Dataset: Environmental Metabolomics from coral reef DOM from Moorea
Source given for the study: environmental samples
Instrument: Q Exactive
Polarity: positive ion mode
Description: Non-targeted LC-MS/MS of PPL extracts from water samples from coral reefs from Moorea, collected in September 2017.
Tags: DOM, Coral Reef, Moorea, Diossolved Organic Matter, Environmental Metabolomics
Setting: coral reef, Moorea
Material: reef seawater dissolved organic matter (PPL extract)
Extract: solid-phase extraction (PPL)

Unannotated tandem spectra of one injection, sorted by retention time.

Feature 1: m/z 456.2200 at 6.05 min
421.1963:100 343.1551:89 403.1782:82 421.1464:76 361.1659:68 375.1833:62 361.1274:61 389.1650:58 439.2078:48 357.1705:47 393.1486:47 315.1593:46 343.1177:46 371.1491:45 315.1226:44 325.1443:44 407.1773:43 389.1141:43 329.1386:42 283.1326:42 297.1484:40 347.1490:40 287.1276:38 269.1176:38 447.3465:38 375.1391:35 255.1397:35 269.1507:34

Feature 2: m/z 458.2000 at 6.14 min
423.1585:100 363.1441:83 405.1478:79 391.1340:77 345.1331:74 377.1584:67 395.1713:60 409.1456:59 317.1382:58 303.1224:57 345.1709:52 257.1176:50 285.1124:48 299.1275:48 331.1549:47 441.1724:47 405.1925:47 373.1267:47 313.1434:45 391.1768:43 359.1490:42 327.1539:42 335.1489:42 373.1649:42 447.3480:41 327.1227:40 349.1281:38 203.1072:36

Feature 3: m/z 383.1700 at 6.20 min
287.1279:100 305.1382:95 259.1331:93 365.1574:73 333.1331:71 347.1493:70 245.1179:69 157.1012:68 119.0857:67 241.1231:62 319.1543:59 227.1074:59 203.1069:58 315.1226:58 217.1226:57 347.1852:56 301.1438:56 171.1170:52 199.1123:51 351.1425:50 243.1392:50 107.0857:50 185.0962:49 269.1171:49 277.1441:48 173.0963:48 187.1118:48 231.1383:48

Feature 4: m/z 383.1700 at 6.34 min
305.1389:100 365.1575:91 259.1331:89 287.1279:88 245.1171:73 217.1225:72 241.1232:72 347.1487:70 319.1542:70 333.1335:69 383.1653:62 301.1432:61 159.1176:60 227.1079:58 199.1121:57 203.1078:56 171.1171:56 273.1136:55 366.1595:54 231.1380:54 273.1465:54 213.1273:53 157.1011:52 107.0858:51 187.1127:50 277.1440:50 135.0808:49 287.1644:49

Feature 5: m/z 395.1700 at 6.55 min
395.1677:100 317.1389:56 299.1276:47 271.1333:42 377.1558:42 243.1381:39 285.1485:38 215.1075:37 299.1640:35 257.1537:34 257.1171:34 229.1223:33 331.1534:33 161.0964:33 171.1171:33 213.1276:30 345.1332:30 289.1434:30 253.1236:29 157.1020:29 243.1017:28 239.1075:28 335.1493:28 313.1438:28 377.1999:28 173.0963:27 119.0860:27 201.0911:27

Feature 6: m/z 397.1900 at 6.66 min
319.1545:100 301.1437:98 347.1490:78 273.1486:75 255.1387:73 379.1768:73 287.1280:69 241.1220:69 329.1383:66 333.1699:63 199.1122:60 259.1331:59 361.1630:57 157.1013:56 245.1171:56 305.1392:54 99.0440:54 173.0964:53 119.0858:52 362.1676:52 397.1889:52 217.1221:52 161.0961:52 273.1123:50 315.1591:48 159.1171:47 203.1071:47 380.1784:46

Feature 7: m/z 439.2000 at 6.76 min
439.2035:100 343.1544:77 301.1437:62 99.0443:54 283.1326:53 407.1714:48 109.0650:47 329.1381:46 421.1905:46 173.0965:46 389.1598:43 241.1234:43 161.0964:43 107.0856:43 361.1654:43 371.1458:42 227.1073:41 237.1288:41 229.1223:41 215.1075:40 145.1014:39 157.1014:39 159.0803:39 311.1277:39 147.0808:39 422.1877:39 89.0597:38 315.1601:38

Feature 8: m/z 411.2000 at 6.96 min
411.2058:100 301.1430:52 315.1587:52 333.1705:49 343.1552:43 157.1013:42 255.1382:41 361.1653:39 297.1483:39 287.1275:39 213.1275:38 109.0648:37 99.0444:36 273.1477:36 375.1794:36 241.1227:35 227.1077:35 119.0858:35 273.1124:35 333.1330:35 107.0857:35 217.1224:34 167.0711:33 393.1959:33 83.0493:33 93.0699:32 145.1017:32 147.0804:32

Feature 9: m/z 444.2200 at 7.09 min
331.1539:100 377.1594:97 349.1646:92 409.1899:82 317.1384:77 395.1723:75 271.1329:67 299.1281:65 391.1748:62 359.1487:56 99.0442:56 289.1433:55 257.1183:53 345.1363:53 303.1591:52 363.1810:50 345.1684:49 285.1488:48 367.1774:48 349.1282:48 229.1223:46 303.1228:45 335.1490:43 381.1956:41 427.2055:41 327.1593:40 313.1429:39 219.1018:39

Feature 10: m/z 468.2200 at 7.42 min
373.1648:100 419.1693:95 401.1559:81 355.1533:74 327.1592:67 451.1966:65 359.1501:62 433.1819:61 313.1437:56 405.1945:56 391.1762:56 267.1386:54 295.1326:52 447.3454:50 415.1663:49 341.1761:49 345.1702:47 387.1815:45 341.1383:44 383.1433:42 253.1237:41 323.1279:41 215.1079:41 281.1173:40 355.1917:40 107.0857:39 433.2267:39 119.0857:38

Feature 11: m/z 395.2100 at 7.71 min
395.2080:100 317.1754:98 299.1640:83 317.1381:78 257.1178:78 345.1706:75 229.1224:73 215.1067:70 243.1386:69 285.1483:67 123.0804:67 107.0856:65 109.0650:64 81.0703:64 285.1120:64 173.0965:64 271.1331:61 299.1284:60 171.1174:59 119.0857:59 239.1436:58 183.1176:58 211.1129:57 291.1948:57 149.0962:56 257.1545:56 157.1016:56 303.1599:56

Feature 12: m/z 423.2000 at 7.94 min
327.1591:100 313.1434:97 345.1703:94 285.1485:90 331.1550:81 267.1380:81 373.1632:77 405.1901:76 299.1644:75 211.1131:70 157.1017:69 189.0916:69 391.1779:68 271.1333:66 187.1121:65 253.1236:65 243.1388:63 295.1325:62 225.1283:62 135.0806:62 227.1070:61 121.1016:60 109.0647:59 123.0807:59 119.0854:59 355.1530:57 239.1442:56 159.1176:56
